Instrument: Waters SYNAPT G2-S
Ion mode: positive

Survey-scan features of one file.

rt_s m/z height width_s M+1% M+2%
102 151.112 2.7e3 5 - -
102 310.147 2.6e3 3 - -
102 287.197 2.0e3 6 - -
102 323.160 1.6e3 14 - -
102 339.156 1.3e3 13 - -
103 401.237 6.9e3 4 15 -
103 360.128 5.7e3 3 - -
103 184.097 4.4e3 4 - -
103 116.050 3.8e3 6 - -
103 230.102 3.0e3 5 - -
103 252.085 2.2e3 7 - -
103 220.063 1.6e3 10 - -
103 283.076 1.5e3 7 - -
103 351.104 1.2e3 7 - -
103 141.018 1.0e3 14 - -
104 159.029 7.4e3 3 - -
104 500.605 5.6e3 4 85 -
104 223.096 5.1e3 5 - -
104 208.060 3.6e3 4 - -
104 241.105 3.3e3 4 - -
104 133.086 3.1e3 12 - -
104 212.128 2.7e3 4 - -
104 258.133 2.7e3 5 - -
104 240.123 2.5e3 4 - -
104 298.125 2.1e3 7 - -
104 167.070 1.7e3 17 - -
104 183.100 1.4e3 7 - -
104 169.086 4.9e2 7 - -
105 223.108 7.4e3 4 - -
105 121.065 4.1e3 8 - -
105 120.081 4.0e3 13 - -
105 259.075 3.2e3 4 - -
105 423.220 2.8e3 4 - -
105 365.084 2.4e3 5 - -
105 164.036 2.3e3 5 - -
105 173.130 2.3e3 3 - -
105 317.119 1.7e3 8 - -
105 223.060 1.3e3 7 - -
105 139.075 1.1e3 5 - -
105 293.116 1.1e3 4 - -
